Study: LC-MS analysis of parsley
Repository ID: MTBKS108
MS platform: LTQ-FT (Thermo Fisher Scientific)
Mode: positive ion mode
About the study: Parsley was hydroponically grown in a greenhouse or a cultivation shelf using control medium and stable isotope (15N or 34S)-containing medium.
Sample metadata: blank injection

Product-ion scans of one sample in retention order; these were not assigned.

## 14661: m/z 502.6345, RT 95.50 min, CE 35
Peak,Peak m/z,rel. int.
1,209.044,13
2,238.004,9
3,281.029,18
4,387.268,14
5,435.435,11
6,439.135,17
7,441.696,9
8,442.760,15
9,444.495,8
10,453.167,18
11,456.720,27
12,457.496,8
13,459.505,16
14,466.394,18
15,467.222,9
16,484.321,84
17,485.343,100
18,493.355,14

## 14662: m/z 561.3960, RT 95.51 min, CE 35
Peak,Peak m/z,rel. int.
1,269.287,13
2,273.270,19
3,331.320,45
4,335.137,19
5,389.264,43
6,427.312,15
7,441.385,12
8,447.345,37
9,473.580,23
10,485.182,14
11,501.452,13
12,503.593,36
13,515.303,39
14,517.432,24
15,529.339,65
16,542.758,74
17,543.486,100
18,544.319,38

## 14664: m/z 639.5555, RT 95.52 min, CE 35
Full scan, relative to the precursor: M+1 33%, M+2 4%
Peak,Peak m/z,rel. int.
1,205.037,19
2,331.178,7
3,369.375,15
4,371.311,16
5,386.763,7
6,387.463,20
7,388.734,35
8,389.448,71
9,406.379,18
10,406.997,48
11,553.444,19
12,579.128,7
13,603.169,6
14,603.930,6
15,611.635,32
16,620.682,39
17,621.605,100
18,622.579,7

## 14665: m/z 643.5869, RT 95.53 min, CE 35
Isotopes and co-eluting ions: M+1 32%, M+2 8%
Peak,Peak m/z,rel. int.
1,331.262,22
2,335.305,38
3,347.308,20
4,354.838,19
5,389.438,28
6,390.388,20
7,391.380,34
8,392.314,19
9,416.986,23
10,487.407,18
11,501.514,24
12,553.646,24
13,585.799,23
14,597.115,33
15,607.512,27
16,624.535,94
17,625.447,100
18,626.437,46

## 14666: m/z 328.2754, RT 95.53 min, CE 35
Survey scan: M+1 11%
Peak,Peak m/z,rel. int.
1,97.005,4
2,122.973,4
3,128.953,7
4,131.116,3
5,143.011,8
6,155.085,5
7,213.109,6
8,214.082,5
9,227.151,5
10,228.215,5
11,249.192,8
12,250.228,7
13,281.235,4
14,282.293,4
15,291.247,4
16,292.295,4
17,309.269,55
18,310.255,100

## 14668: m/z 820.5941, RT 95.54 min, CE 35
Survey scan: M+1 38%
Peak,Peak m/z,rel. int.
1,309.038,7
2,311.201,7
3,415.236,10
4,419.043,9
5,462.504,7
6,485.535,7
7,635.297,100
8,662.840,7
9,715.610,9
10,761.427,13
11,773.678,7
12,783.871,9
13,784.525,10
14,785.429,8
15,789.828,8
16,802.175,8
17,803.073,29
18,803.757,12

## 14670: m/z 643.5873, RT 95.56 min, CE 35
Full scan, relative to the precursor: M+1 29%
Peak,Peak m/z,rel. int.
1,391.246,9
2,392.379,11
3,409.234,17
4,427.383,13
5,513.508,15
6,538.436,11
7,565.198,11
8,565.942,11
9,581.161,16
10,583.718,15
11,586.722,15
12,597.042,27
13,602.332,16
14,607.452,10
15,612.110,14
16,624.524,55
17,625.432,100
18,626.776,10

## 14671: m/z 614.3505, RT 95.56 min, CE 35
Peak,Peak m/z,rel. int.
1,361.043,12
2,367.383,14
3,383.287,15
4,469.548,14
5,481.382,16
6,483.403,13
7,525.520,11
8,553.609,15
9,556.509,12
10,567.187,18
11,567.790,29
12,568.779,16
13,569.481,16
14,571.648,16
15,578.425,16
16,595.445,52
17,596.448,100
18,597.452,40

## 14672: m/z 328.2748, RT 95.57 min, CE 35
Peak,Peak m/z,rel. int.
1,97.097,3
2,109.088,3
3,111.023,4
4,123.084,3
5,128.959,7
6,131.010,3
7,142.993,3
8,155.065,4
9,213.132,6
10,214.083,6
11,227.120,6
12,228.184,3
13,282.269,5
14,291.286,4
15,292.201,4
16,299.164,3
17,309.324,69
18,310.312,100

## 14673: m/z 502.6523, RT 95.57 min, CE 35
Peak,Peak m/z,rel. int.
1,215.233,10
2,230.014,8
3,280.998,14
4,359.229,11
5,368.212,12
6,415.084,8
7,442.281,12
8,445.695,15
9,453.234,19
10,456.318,16
11,457.237,8
12,458.385,8
13,459.466,10
14,467.543,14
15,479.283,9
16,484.363,100
17,485.319,93
18,493.110,12

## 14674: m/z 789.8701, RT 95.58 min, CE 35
Peak,Peak m/z,rel. int.
1,299.087,11
2,487.178,10
3,507.438,14
4,518.095,26
5,544.117,20
6,565.264,14
7,585.146,14
8,603.591,11
9,643.689,38
10,715.766,21
11,732.184,20
12,733.046,12
13,745.784,15
14,748.094,12
15,753.344,26
16,758.256,16
17,771.619,100
18,772.590,48

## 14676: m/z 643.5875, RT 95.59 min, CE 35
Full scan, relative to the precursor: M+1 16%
Peak,Peak m/z,rel. int.
1,331.370,19
2,359.016,11
3,374.171,13
4,390.253,15
5,391.440,12
6,431.974,14
7,439.370,22
8,513.354,12
9,525.575,20
10,554.540,11
11,565.309,19
12,585.401,21
13,594.380,22
14,597.406,26
15,607.530,20
16,624.563,91
17,625.545,100
18,626.362,15

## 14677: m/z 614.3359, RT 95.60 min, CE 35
Peak,Peak m/z,rel. int.
1,221.215,16
2,309.263,15
3,361.230,14
4,381.178,25
5,445.276,20
6,509.582,24
7,525.351,15
8,535.815,20
9,551.168,16
10,555.342,31
11,564.862,32
12,567.774,50
13,568.569,29
14,569.584,18
15,572.803,36
16,595.555,100
17,596.511,88
18,597.372,55

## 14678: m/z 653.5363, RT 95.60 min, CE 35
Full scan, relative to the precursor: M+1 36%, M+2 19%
Peak,Peak m/z,rel. int.
1,265.333,5
2,324.316,4
3,387.155,4
4,389.138,5
5,401.432,4
6,403.398,9
7,406.742,4
8,426.232,3
9,443.467,4
10,471.298,2
11,493.457,2
12,599.676,6
13,600.680,2
14,611.149,3
15,633.068,3
16,635.664,100
17,636.648,55
18,637.646,3

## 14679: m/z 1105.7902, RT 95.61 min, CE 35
Peak,Peak m/z,rel. int.
1,385.112,42
2,569.264,40
3,602.077,50
4,631.749,48
5,639.694,40
6,682.890,36
7,737.542,35
8,793.829,63
9,807.875,34
10,818.548,52
11,833.464,33
12,852.681,46
13,948.897,54
14,1062.675,39
15,1064.333,37
16,1068.869,34
17,1087.752,55
18,1088.409,100

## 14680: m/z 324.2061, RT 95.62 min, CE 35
Peak,Peak m/z,rel. int.
1,212.173,4
2,268.177,100
3,306.290,3

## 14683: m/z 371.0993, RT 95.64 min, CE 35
Peak,Peak m/z,rel. int.
1,311.304,4
2,335.285,2
3,352.346,21
4,353.286,15
5,355.160,100

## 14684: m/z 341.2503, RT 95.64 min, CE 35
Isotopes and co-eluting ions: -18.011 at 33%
Peak,Peak m/z,rel. int.
1,121.048,3
2,135.123,5
3,142.987,7
4,149.114,4
5,158.896,3
6,169.056,3
7,173.180,4
8,209.056,3
9,247.153,8
10,251.298,3
11,253.190,3
12,283.248,3
13,295.221,3
14,296.950,4
15,305.247,9
16,323.291,100
17,324.361,3
18,325.111,4

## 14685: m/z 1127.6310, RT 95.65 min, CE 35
Peak,Peak m/z,rel. int.
1,481.295,31
2,547.506,15
3,623.085,48
4,747.783,23
5,801.929,38
6,846.923,59
7,871.536,30
8,875.012,37
9,878.412,13
10,932.245,20
11,983.972,100
12,985.013,13
13,1023.548,34
14,1025.931,40
15,1058.572,48
16,1079.640,40
17,1098.202,54
18,1109.854,98

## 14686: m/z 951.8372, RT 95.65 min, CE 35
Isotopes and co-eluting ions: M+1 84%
Peak,Peak m/z,rel. int.
1,431.264,5
2,432.107,4
3,464.816,5
4,515.815,4
5,635.960,4
6,671.611,5
7,683.493,5
8,684.732,6
9,697.699,9
10,698.633,27
11,699.352,8
12,702.588,5
13,819.340,9
14,865.952,8
15,930.752,5
16,935.471,18
17,936.820,100
18,937.890,59

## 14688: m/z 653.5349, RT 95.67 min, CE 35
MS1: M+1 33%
Peak,Peak m/z,rel. int.
1,275.271,2
2,383.429,3
3,386.696,3
4,387.399,4
5,389.360,4
6,401.324,4
7,403.383,6
8,439.395,4
9,443.425,6
10,470.813,3
11,595.531,3
12,598.463,2
13,599.501,7
14,607.795,3
15,617.332,5
16,634.752,25
17,635.606,100
18,636.534,5

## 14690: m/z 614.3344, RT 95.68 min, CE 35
Peak,Peak m/z,rel. int.
1,365.337,14
2,425.225,13
3,484.445,13
4,510.557,12
5,525.632,15
6,536.385,18
7,539.512,14
8,551.342,27
9,553.654,27
10,554.611,21
11,565.310,18
12,567.805,76
13,569.359,16
14,582.248,14
15,595.480,90
16,596.372,100
17,597.373,66
18,604.998,15

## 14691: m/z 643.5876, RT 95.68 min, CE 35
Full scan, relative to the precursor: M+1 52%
Peak,Peak m/z,rel. int.
1,290.887,16
2,331.322,18
3,333.072,17
4,377.259,18
5,528.443,16
6,555.073,23
7,566.915,16
8,569.437,25
9,572.266,25
10,586.713,19
11,598.387,35
12,600.606,22
13,602.968,21
14,609.281,17
15,613.368,24
16,625.657,52
17,626.449,94
18,627.268,100

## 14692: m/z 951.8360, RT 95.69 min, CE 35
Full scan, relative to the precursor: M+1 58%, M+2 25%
Peak,Peak m/z,rel. int.
1,431.154,4
2,432.191,4
3,641.862,4
4,684.476,8
5,697.664,8
6,698.671,15
7,699.578,9
8,701.122,6
9,702.595,8
10,744.973,4
11,749.358,3
12,919.836,3
13,930.483,9
14,935.179,5
15,936.136,19
16,936.953,100
17,937.961,37
18,939.114,3

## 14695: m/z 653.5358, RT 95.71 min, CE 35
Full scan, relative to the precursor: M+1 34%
Peak,Peak m/z,rel. int.
1,265.120,5
2,323.228,3
3,327.257,3
4,383.325,3
5,387.323,4
6,389.364,3
7,401.327,3
8,403.193,7
9,425.277,2
10,439.461,4
11,443.469,2
12,595.622,2
13,599.240,2
14,599.879,2
15,607.338,5
16,617.353,3
17,634.777,12
18,635.619,100

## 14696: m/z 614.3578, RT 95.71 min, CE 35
Peak,Peak m/z,rel. int.
1,293.297,8
2,429.325,12
3,443.343,12
4,459.491,11
5,475.205,13
6,493.437,9
7,509.541,9
8,536.447,8
9,555.037,16
10,555.789,21
11,567.620,14
12,568.612,10
13,573.037,17
14,578.205,13
15,579.063,12
16,595.453,57
17,596.410,100
18,597.506,35

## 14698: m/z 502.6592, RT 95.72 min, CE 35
Peak,Peak m/z,rel. int.
1,281.220,8
2,312.177,8
3,358.959,8
4,407.072,6
5,428.308,7
6,442.354,7
7,443.337,8
8,445.473,12
9,453.385,10
10,456.388,7
11,457.282,19
12,458.374,10
13,466.283,8
14,467.302,10
15,471.252,6
16,481.740,5
17,484.534,62
18,485.460,100

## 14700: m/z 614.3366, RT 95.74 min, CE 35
Peak,Peak m/z,rel. int.
1,321.227,20
2,351.995,19
3,374.839,26
4,415.244,26
5,497.193,19
6,529.429,20
7,532.014,16
8,535.496,21
9,552.655,15
10,553.484,21
11,564.377,15
12,565.549,22
13,567.552,53
14,568.345,24
15,577.939,24
16,595.538,75
17,596.532,100
18,597.316,93

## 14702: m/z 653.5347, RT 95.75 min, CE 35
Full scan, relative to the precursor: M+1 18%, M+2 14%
Peak,Peak m/z,rel. int.
1,219.142,2
2,249.251,2
3,327.215,3
4,383.271,4
5,385.359,4
6,387.258,10
7,389.342,3
8,401.279,6
9,403.400,12
10,439.418,4
11,443.408,6
12,523.545,3
13,595.328,3
14,599.679,6
15,607.661,4
16,621.161,6
17,634.821,11
18,635.556,100

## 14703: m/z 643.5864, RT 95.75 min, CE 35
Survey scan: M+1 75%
Peak,Peak m/z,rel. int.
1,393.367,14
2,409.299,17
3,504.686,21
4,518.153,17
5,523.050,24
6,526.131,14
7,559.087,19
8,565.564,21
9,577.449,18
10,581.413,14
11,585.554,17
12,597.778,32
13,598.652,21
14,600.834,16
15,604.770,14
16,608.310,20
17,626.325,100
18,627.560,60

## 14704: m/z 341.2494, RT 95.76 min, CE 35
Peak,Peak m/z,rel. int.
1,121.151,6
2,134.995,6
3,143.040,7
4,147.003,2
5,149.059,3
6,156.880,2
7,159.088,5
8,173.220,5
9,197.075,3
10,245.209,3
11,247.234,6
12,251.120,5
13,253.072,3
14,295.218,5
15,299.782,5
16,305.279,5
17,323.211,100
18,325.119,3

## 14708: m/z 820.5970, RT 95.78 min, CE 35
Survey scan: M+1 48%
Peak,Peak m/z,rel. int.
1,277.085,3
2,309.057,5
3,371.101,3
4,529.184,5
5,543.947,4
6,577.828,3
7,591.391,4
8,635.396,100
9,645.723,5
10,689.052,4
11,714.320,4
12,732.174,4
13,746.070,4
14,770.875,3
15,775.524,5
16,785.626,3
17,801.620,13
18,803.024,22

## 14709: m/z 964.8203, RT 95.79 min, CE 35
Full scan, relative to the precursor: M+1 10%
Peak,Peak m/z,rel. int.
1,371.359,37
2,377.106,37
3,433.409,59
4,456.407,38
5,468.749,53
6,601.413,57
7,604.635,39
8,616.343,46
9,632.872,55
10,678.387,43
11,711.125,65
12,720.364,48
13,777.832,40
14,836.508,36
15,905.164,36
16,914.456,48
17,946.007,100
18,946.958,67

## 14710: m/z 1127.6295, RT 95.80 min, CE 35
Peak,Peak m/z,rel. int.
1,420.356,25
2,477.152,8
3,541.293,8
4,582.779,8
5,586.642,18
6,630.770,29
7,680.675,9
8,714.534,15
9,759.984,13
10,846.202,21
11,870.834,11
12,987.682,9
13,1043.367,34
14,1058.985,15
15,1066.561,22
16,1068.098,11
17,1081.695,48
18,1109.044,100

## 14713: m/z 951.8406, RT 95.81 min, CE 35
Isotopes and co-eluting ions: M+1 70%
Peak,Peak m/z,rel. int.
1,431.321,9
2,433.307,8
3,448.898,5
4,488.385,3
5,503.478,3
6,627.216,2
7,689.705,3
8,697.566,43
9,701.369,5
10,750.200,4
11,855.630,4
12,886.794,7
13,893.462,6
14,896.128,2
15,924.578,2
16,933.164,4
17,934.144,6
18,935.858,100

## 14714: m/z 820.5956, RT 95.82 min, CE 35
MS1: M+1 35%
Peak,Peak m/z,rel. int.
1,308.784,9
2,383.725,6
3,397.357,10
4,455.288,3
5,485.451,3
6,517.128,3
7,547.270,11
8,590.743,4
9,635.365,100
10,637.709,4
11,690.205,6
12,760.324,3
13,776.354,3
14,784.135,3
15,802.398,25
16,803.354,32
17,806.446,5
18,820.594,6

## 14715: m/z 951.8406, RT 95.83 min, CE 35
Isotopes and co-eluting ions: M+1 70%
Peak,Peak m/z,rel. int.
1,280.322,3
2,431.111,9
3,434.296,2
4,465.140,5
5,473.051,2
6,628.211,2
7,641.295,3
8,697.583,42
9,698.775,8
10,701.538,8
11,893.860,3
12,907.675,2
13,934.159,5
14,935.290,25
15,935.891,100
16,936.935,42
17,949.754,4

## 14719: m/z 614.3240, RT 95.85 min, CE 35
Peak,Peak m/z,rel. int.
1,295.294,35
2,335.356,18
3,367.260,35
4,415.371,25
5,425.040,21
6,426.203,19
7,483.270,21
8,520.275,19
9,525.950,18
10,527.337,22
11,551.465,20
12,553.551,24
13,555.604,44
14,567.795,59
15,572.400,39
16,595.528,82
17,596.464,71
18,597.346,100

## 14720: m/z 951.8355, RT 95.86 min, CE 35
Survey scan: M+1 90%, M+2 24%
Peak,Peak m/z,rel. int.
1,431.343,9
2,433.178,7
3,465.323,2
4,517.659,2
5,529.470,3
6,661.508,2
7,680.559,2
8,688.143,3
9,697.559,31
10,699.959,3
11,701.683,6
12,706.870,3
13,748.745,2
14,825.504,4
15,874.362,5
16,933.844,9
17,934.661,4
18,935.865,100

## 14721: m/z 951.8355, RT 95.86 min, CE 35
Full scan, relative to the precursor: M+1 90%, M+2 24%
Peak,Peak m/z,rel. int.
1,431.212,8
2,433.105,2
3,447.077,2
4,448.169,3
5,449.131,5
6,466.266,2
7,626.940,4
8,641.511,6
9,681.304,3
10,682.691,3
11,683.959,3
12,697.615,35
13,698.642,10
14,701.539,13
15,893.895,3
16,934.116,7
17,935.752,100
18,936.978,44

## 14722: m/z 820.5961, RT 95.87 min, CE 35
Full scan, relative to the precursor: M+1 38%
Peak,Peak m/z,rel. int.
1,265.134,9
2,309.151,8
3,371.140,7
4,377.302,5
5,441.455,13
6,458.989,8
7,501.383,4
8,529.322,5
9,554.343,5
10,591.391,11
11,605.263,4
12,635.298,100
13,647.036,5
14,771.565,8
15,775.753,5
16,782.544,7
17,802.371,18
18,803.227,30

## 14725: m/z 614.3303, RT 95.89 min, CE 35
Peak,Peak m/z,rel. int.
1,367.179,10
2,393.099,9
3,453.417,13
4,479.339,13
5,539.387,10
6,547.121,30
7,555.269,15
8,556.325,11
9,558.575,10
10,567.537,50
11,568.527,19
12,578.448,16
13,579.381,13
14,582.508,9
15,593.767,10
16,595.229,47
17,596.118,100
18,597.061,85

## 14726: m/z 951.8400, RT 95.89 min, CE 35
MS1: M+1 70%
Peak,Peak m/z,rel. int.
1,431.184,9
2,433.139,5
3,475.230,3
4,541.536,3
5,563.278,5
6,585.722,3
7,627.492,4
8,685.351,5
9,697.648,33
10,698.932,4
11,701.353,4
12,863.641,3
13,891.856,3
14,923.924,4
15,933.437,7
16,934.543,5
17,935.153,7
18,935.903,100

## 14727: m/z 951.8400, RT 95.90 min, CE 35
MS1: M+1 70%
Peak,Peak m/z,rel. int.
1,431.271,9
2,432.146,3
3,608.536,2
4,682.276,3
5,683.320,4
6,686.242,2
7,697.672,24
8,698.658,7
9,701.427,8
10,704.409,2
11,892.593,3
12,934.157,11
13,935.750,100
14,936.863,47

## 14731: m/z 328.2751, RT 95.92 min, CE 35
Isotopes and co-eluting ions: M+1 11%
Peak,Peak m/z,rel. int.
1,97.133,4
2,111.051,3
3,128.943,5
4,130.052,3
5,142.993,5
6,213.131,7
7,214.189,4
8,227.202,4
9,228.205,5
10,249.173,7
11,250.248,6
12,271.175,14
13,272.286,13
14,281.166,4
15,282.291,5
16,292.249,5
17,309.265,50
18,310.260,100

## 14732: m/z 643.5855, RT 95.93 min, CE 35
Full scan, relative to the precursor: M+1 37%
Peak,Peak m/z,rel. int.
1,385.361,13
2,392.028,16
3,395.964,22
4,447.127,18
5,474.168,20
6,495.547,20
7,525.277,16
8,583.350,13
9,585.526,15
10,597.561,50
11,599.862,21
12,603.468,26
13,606.313,16
14,616.467,14
15,620.708,15
16,625.713,72
17,626.415,100
18,627.287,100

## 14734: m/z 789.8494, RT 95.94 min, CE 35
Peak,Peak m/z,rel. int.
1,423.251,22
2,503.077,25
3,517.098,21
4,521.594,16
5,534.621,19
6,552.772,19
7,587.684,27
8,601.355,19
9,633.234,24
10,659.738,21
11,731.885,18
12,732.982,27
13,733.964,17
14,743.634,34
15,753.289,18
16,771.676,100
17,772.461,28
18,780.571,32

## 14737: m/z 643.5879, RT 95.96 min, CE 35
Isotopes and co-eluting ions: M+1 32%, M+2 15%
Peak,Peak m/z,rel. int.
1,390.382,14
2,438.214,13
3,439.287,21
4,489.690,10
5,535.612,11
6,581.532,20
7,583.644,11
8,593.001,12
9,594.194,11
10,597.049,12
11,600.698,23
12,610.980,10
13,614.543,13
14,622.555,13
15,624.840,75
16,625.554,100
17,626.501,35
18,634.033,17

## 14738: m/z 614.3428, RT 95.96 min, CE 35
Peak,Peak m/z,rel. int.
1,292.304,16
2,360.209,11
3,428.378,11
4,429.193,14
5,509.403,22
6,515.064,11
7,539.418,13
8,553.083,19
9,554.789,14
10,556.889,13
11,567.500,36
12,568.401,31
13,569.667,10
14,577.500,13
15,579.401,16
16,595.414,56
17,596.368,100
18,597.369,66

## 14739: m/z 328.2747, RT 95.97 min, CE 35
Peak,Peak m/z,rel. int.
1,111.053,4
2,120.985,3
3,129.044,6
4,130.031,3
5,143.085,4
6,154.942,4
7,213.154,5
8,214.151,6
9,227.150,4
10,228.206,5
11,249.192,7
12,250.214,6
13,271.231,14
14,272.267,12
15,281.161,3
16,282.322,6
17,292.355,4
18,310.300,100

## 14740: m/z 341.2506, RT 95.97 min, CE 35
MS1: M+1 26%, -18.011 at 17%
Peak,Peak m/z,rel. int.
1,109.131,3
2,120.998,3
3,123.163,3
4,142.997,4
5,151.051,2
6,159.085,3
7,169.091,3
8,173.121,5
9,211.126,3
10,232.884,2
11,247.206,8
12,251.265,5
13,295.044,3
14,299.290,3
15,305.358,2
16,313.211,2
17,323.271,100
18,325.188,2

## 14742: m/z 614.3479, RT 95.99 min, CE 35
Peak,Peak m/z,rel. int.
1,221.113,16
2,293.160,21
3,331.251,17
4,397.303,17
5,429.365,26
6,443.319,16
7,484.413,21
8,519.337,16
9,525.358,25
10,551.294,31
11,557.462,16
12,567.586,54
13,568.417,46
14,577.737,38
15,586.520,15
16,595.516,100
17,596.433,67
18,597.428,86

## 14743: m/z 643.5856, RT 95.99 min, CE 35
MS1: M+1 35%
Peak,Peak m/z,rel. int.
1,206.806,27
2,389.375,25
3,391.215,18
4,471.419,18
5,498.530,15
6,539.624,23
7,555.498,16
8,580.973,20
9,583.483,28
10,596.665,20
11,597.713,29
12,598.536,25
13,601.946,40
14,603.643,19
15,616.409,15
16,624.693,19
17,625.412,100
18,626.132,26

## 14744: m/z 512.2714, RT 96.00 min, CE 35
Peak,Peak m/z,rel. int.
1,286.772,12
2,322.245,16
3,347.195,13
4,409.380,13
5,410.353,18
6,423.301,29
7,448.962,28
8,451.267,14
9,453.816,20
10,456.798,15
11,463.120,16
12,479.131,14
13,480.045,13
14,481.327,46
15,483.694,27
16,493.480,81
17,494.448,100
18,495.138,44

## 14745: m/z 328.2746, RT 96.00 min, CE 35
Peak,Peak m/z,rel. int.
1,128.968,7
2,131.051,3
3,143.018,6
4,155.062,5
5,213.106,7
6,214.112,6
7,227.121,5
8,228.162,4
9,249.168,7
10,250.234,6
11,271.253,15
12,272.263,10
13,281.255,5
14,282.251,4
15,291.271,4
16,299.325,3
17,309.254,63
18,310.263,100

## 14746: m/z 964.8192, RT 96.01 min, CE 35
Peak,Peak m/z,rel. int.
1,479.225,24
2,609.405,24
3,695.528,21
4,698.544,25
5,701.671,32
6,713.032,37
7,720.946,43
8,822.901,27
9,853.610,20
10,862.607,34
11,893.646,44
12,902.802,44
13,928.439,45
14,941.543,27
15,946.646,100
16,948.213,42
17,949.012,38
18,955.362,20

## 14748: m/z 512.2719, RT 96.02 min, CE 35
Peak,Peak m/z,rel. int.
1,242.238,9
2,260.912,10
3,300.305,23
4,324.293,8
5,337.055,15
6,340.079,10
7,365.007,8
8,403.463,12
9,451.327,11
10,456.489,14
11,468.141,13
12,469.654,16
13,476.472,17
14,481.271,16
15,493.405,28
16,494.481,100
17,495.360,39
18,497.734,12

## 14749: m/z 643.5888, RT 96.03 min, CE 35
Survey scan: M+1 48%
Peak,Peak m/z,rel. int.
1,286.974,8
2,296.987,8
3,361.347,10
4,389.326,13
5,392.240,10
6,553.654,26
7,583.422,30
8,585.765,19
9,587.044,13
10,597.585,18
11,600.368,16
12,601.607,10
13,607.194,12
14,611.167,14
15,615.051,10
16,616.056,9
17,624.864,52
18,625.619,100

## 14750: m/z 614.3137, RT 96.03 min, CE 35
Peak,Peak m/z,rel. int.
1,351.247,10
2,353.105,12
3,383.453,15
4,420.938,11
5,469.439,12
6,492.522,15
7,509.556,11
8,526.438,15
9,553.548,11
10,555.350,15
11,555.992,11
12,567.682,26
13,568.490,21
14,577.706,11
15,583.469,17
16,595.593,100
17,596.487,72
18,597.260,40

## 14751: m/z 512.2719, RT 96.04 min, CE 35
Peak,Peak m/z,rel. int.
1,341.142,21
2,423.379,23
3,424.169,12
4,425.399,14
5,428.514,13
6,453.397,24
7,455.252,15
8,466.993,13
9,467.675,14
10,469.683,20
11,471.965,28
12,481.163,20
13,484.223,20
14,494.425,35
15,495.350,100
16,496.356,26
17,503.851,24
18,504.596,23

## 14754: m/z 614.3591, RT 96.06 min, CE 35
Peak,Peak m/z,rel. int.
1,327.309,12
2,369.183,15
3,377.127,16
4,429.384,14
5,463.291,16
6,483.392,12
7,525.414,14
8,526.065,12
9,540.409,19
10,557.012,15
11,567.581,47
12,568.502,40
13,569.425,24
14,571.676,16
15,572.904,14
16,595.497,59
17,596.456,74
18,597.477,100

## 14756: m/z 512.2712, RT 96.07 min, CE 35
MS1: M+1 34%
Peak,Peak m/z,rel. int.
1,283.735,12
2,327.205,18
3,379.163,17
4,396.160,10
5,422.390,12
6,451.414,20
7,463.430,13
8,466.036,31
9,466.982,33
10,469.702,12
11,471.155,20
12,480.801,20
13,481.462,25
14,484.391,10
15,493.404,60
16,494.426,100
17,495.419,42
18,502.713,29

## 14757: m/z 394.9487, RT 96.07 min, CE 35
Peak,Peak m/z,rel. int.
1,151.132,4
2,208.946,5
3,223.111,4
4,265.081,6
5,293.156,4
6,295.327,8
7,302.352,4
8,303.202,5
9,317.024,5
10,333.214,5
11,335.377,6
12,337.293,9
13,348.339,45
14,349.319,28
15,358.401,9
16,359.212,5
17,376.302,60
18,377.338,100

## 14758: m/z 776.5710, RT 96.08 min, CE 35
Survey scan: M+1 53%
Peak,Peak m/z,rel. int.
1,295.082,3
2,371.309,5
3,387.662,4
4,503.551,3
5,547.499,5
6,591.280,100
7,635.674,5
8,655.604,4
9,657.959,3
10,677.054,3
11,688.868,4
12,699.209,3
13,721.654,3
14,740.004,7
15,740.856,6
16,756.887,3
17,757.901,23
18,758.945,20

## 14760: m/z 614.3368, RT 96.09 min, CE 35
Peak,Peak m/z,rel. int.
1,325.315,10
2,392.449,13
3,415.260,19
4,429.293,14
5,481.403,11
6,514.312,18
7,549.432,15
8,565.560,11
9,567.713,35
10,568.500,36
11,569.628,13
12,570.581,18
13,572.588,15
14,578.216,11
15,579.375,18
16,595.382,99
17,596.397,100
18,597.406,81

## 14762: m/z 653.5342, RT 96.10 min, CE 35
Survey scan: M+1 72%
Peak,Peak m/z,rel. int.
1,265.283,3
2,383.406,3
3,385.234,3
4,387.220,9
5,403.243,9
6,407.085,2
7,425.254,3
8,443.380,5
9,471.451,2
10,533.388,3
11,595.303,5
12,599.641,5
13,607.241,5
14,611.650,3
15,617.699,3
16,634.939,25
17,635.619,100
18,636.496,4

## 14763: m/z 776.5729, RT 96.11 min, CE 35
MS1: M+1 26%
Peak,Peak m/z,rel. int.
1,221.181,3
2,270.964,7
3,327.247,3
4,353.260,5
5,441.211,4
6,463.425,4
7,503.202,8
8,516.495,3
9,521.716,3
10,547.352,8
11,591.320,100
12,634.770,3
13,654.936,5
14,730.395,5
15,740.609,3
16,744.608,7
17,758.403,18
18,759.285,27

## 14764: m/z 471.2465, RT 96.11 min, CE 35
Peak,Peak m/z,rel. int.
1,176.896,7
2,194.780,2
3,217.979,49
4,233.937,3
5,384.219,6
6,425.138,3
7,430.045,100
8,445.839,3
9,447.257,18
10,447.980,6
11,452.418,4
12,453.403,10

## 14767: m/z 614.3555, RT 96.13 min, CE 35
Peak,Peak m/z,rel. int.
1,255.320,17
2,396.377,16
3,425.519,22
4,429.674,20
5,485.448,16
6,487.891,15
7,529.334,22
8,534.459,16
9,547.217,16
10,550.541,18
11,567.470,52
12,568.513,53
13,569.618,21
14,572.856,23
15,578.386,29
16,595.645,100
17,596.612,97
18,597.388,94

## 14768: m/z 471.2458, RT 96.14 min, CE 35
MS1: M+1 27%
Peak,Peak m/z,rel. int.
1,176.813,10
2,194.927,2
3,217.922,55
4,220.050,3
5,233.910,3
6,247.971,2
7,285.728,2
8,331.411,2
9,384.245,5
10,425.304,3
11,430.033,100
12,446.769,8
13,448.323,3
14,452.527,4
15,453.411,9

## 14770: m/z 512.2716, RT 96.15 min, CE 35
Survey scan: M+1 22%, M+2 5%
Peak,Peak m/z,rel. int.
1,295.175,19
2,309.229,13
3,311.260,22
4,341.399,14
5,345.275,14
6,397.139,14
7,425.341,19
8,449.260,12
9,451.120,15
10,453.474,12
11,454.675,15
12,467.261,19
13,472.061,15
14,476.779,12
15,494.784,99
16,495.505,100
17,496.365,17
18,504.923,31

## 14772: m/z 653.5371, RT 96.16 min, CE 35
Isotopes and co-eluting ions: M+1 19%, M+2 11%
Peak,Peak m/z,rel. int.
1,265.332,5
2,323.402,5
3,349.350,3
4,383.314,3
5,387.243,2
6,389.450,3
7,401.381,4
8,403.431,4
9,407.026,3
10,439.357,3
11,511.965,3
12,599.562,5
13,617.721,4
14,621.438,3
15,625.450,2
16,634.936,12
17,635.609,100

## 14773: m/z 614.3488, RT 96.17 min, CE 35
Peak,Peak m/z,rel. int.
1,265.102,13
2,337.364,12
3,368.172,13
4,381.039,12
5,409.398,14
6,453.484,17
7,501.421,12
8,518.573,16
9,547.229,21
10,553.511,17
11,554.725,13
12,567.552,54
13,568.638,14
14,569.709,18
15,587.018,12
16,595.466,74
17,596.568,100
18,597.487,62

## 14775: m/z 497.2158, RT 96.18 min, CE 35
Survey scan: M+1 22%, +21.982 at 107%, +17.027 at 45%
Peak,Peak m/z,rel. int.
1,149.005,100
2,167.066,15
3,231.079,14
4,249.053,54
5,296.222,11
6,331.086,28
7,339.273,9
8,349.147,78
9,356.985,11
10,395.463,9
11,437.308,12
12,439.387,16
13,451.489,33
14,455.730,17
15,465.360,18
16,469.292,15
17,478.478,45
18,479.466,53
